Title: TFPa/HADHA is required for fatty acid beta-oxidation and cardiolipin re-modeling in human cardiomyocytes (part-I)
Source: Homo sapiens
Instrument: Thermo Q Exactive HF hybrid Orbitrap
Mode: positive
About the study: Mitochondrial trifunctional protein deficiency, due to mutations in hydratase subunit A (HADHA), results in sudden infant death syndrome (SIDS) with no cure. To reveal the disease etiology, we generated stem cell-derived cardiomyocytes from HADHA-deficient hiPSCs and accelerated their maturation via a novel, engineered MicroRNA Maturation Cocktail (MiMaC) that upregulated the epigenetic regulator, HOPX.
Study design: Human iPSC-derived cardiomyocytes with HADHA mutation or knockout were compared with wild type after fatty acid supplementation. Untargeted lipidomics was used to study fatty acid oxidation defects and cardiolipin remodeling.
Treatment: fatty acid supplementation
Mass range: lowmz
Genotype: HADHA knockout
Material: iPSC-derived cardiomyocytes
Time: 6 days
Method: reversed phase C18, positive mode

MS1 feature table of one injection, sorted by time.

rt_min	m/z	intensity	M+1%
10.33	212.189	2.2e6	17
10.33	212.195	1.5e6	14
10.33	212.439	1.2e6	-
10.33	869.700	1.0e6	54
10.33	905.833	9.3e5	-
10.33	938.816	8.0e5	82
10.33	551.504	7.6e5	-
10.33	890.815	6.8e5	58
10.33	921.858	5.3e5	-
10.33	879.818	3.8e5	-
10.34	937.700	5.3e5	-
10.34	692.634	3.3e5	-
10.35	247.167	3.4e5	-
10.36	848.866	1.6e6	59
10.36	852.784	1.5e6	-
10.36	960.884	1.4e6	-
10.36	848.846	1.2e6	54
10.36	575.504	1.2e6	37
10.36	916.829	1.1e6	51
10.36	895.716	1.0e6	-
10.36	212.446	8.7e5	-
10.36	577.520	7.5e5	-
10.36	304.209	6.2e5	-
10.36	889.796	6.1e5	-
10.36	887.790	5.1e5	-
10.37	601.519	5.8e5	-
10.38	218.699	2.0e6	19
10.38	218.943	1.8e6	-
10.38	930.848	1.8e6	61
10.38	225.196	1.6e6	17
10.38	218.950	1.3e6	-
10.38	225.447	9.8e5	-
10.38	986.901	7.9e5	-
10.38	915.813	6.4e5	-
10.38	896.719	5.2e5	-
10.39	225.203	9.3e5	23
10.39	225.454	6.1e5	-
10.39	882.750	5.1e5	-
10.39	979.841	4.9e5	-
10.39	939.702	2.1e5	-
